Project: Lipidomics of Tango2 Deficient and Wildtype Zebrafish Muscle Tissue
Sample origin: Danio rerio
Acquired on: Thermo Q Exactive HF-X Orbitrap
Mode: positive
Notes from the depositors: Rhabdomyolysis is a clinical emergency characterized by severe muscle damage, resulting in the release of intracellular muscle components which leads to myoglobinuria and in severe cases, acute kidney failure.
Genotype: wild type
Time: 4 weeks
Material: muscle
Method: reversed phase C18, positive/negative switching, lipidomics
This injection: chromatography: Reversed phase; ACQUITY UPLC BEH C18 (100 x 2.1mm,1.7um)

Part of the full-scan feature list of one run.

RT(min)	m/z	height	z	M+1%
16.21	1070.9016	7.5e6	-	-
16.21	1068.8895	6.2e6	1	106
16.21	789.6537	6.0e6	-	-
16.21	668.6177	5.2e6	-	-
16.21	1086.9453	4.6e6	1	96
16.21	1694.4834	4.3e6	-	-
16.23	563.5037	5.6e7	-	-
16.23	941.8539	4.2e7	-	-
16.23	1039.8672	1.3e7	1	71
16.23	1014.9075	1.1e7	1	67
16.23	1055.8402	5.9e6	1	74
16.23	1692.9832	5.2e6	2	109
16.23	981.8153	5.1e6	-	-
16.25	537.4882	2.7e7	-	-
16.25	991.8657	2.5e7	-	-
16.25	651.5353	1.7e7	1	54
16.25	892.7408	1.6e7	-	-
16.25	1013.8515	1.5e7	1	77
16.25	699.6293	1.3e7	1	62
16.25	735.6295	1.1e7	1	65
16.25	908.7775	8.5e6	-	-
16.25	867.7320	6.6e6	-	-
16.25	919.7612	4.2e6	-	-
16.28	707.5981	1.3e7	1	43
16.28	993.8829	1.2e7	-	-
16.28	909.7870	9.3e6	-	-
16.28	907.7752	8.7e6	-	-
16.28	880.7470	8.3e6	-	-
16.28	1029.8261	7.7e6	-	-
16.28	624.5073	6.6e6	-	-
16.30	591.5711	1.1e7	1	40
16.32	619.6018	9.0e6	-	-
16.32	1150.9956	7.1e6	1	85
16.34	925.8195	7.5e7	1	77
16.34	951.8353	6.0e7	1	74
16.34	941.7945	2.9e7	1	65
16.34	977.8491	2.8e7	1	84
16.34	976.8925	2.2e7	1	40
16.34	1029.9227	6.5e6	-	-
16.34	1124.9797	6.4e6	1	89
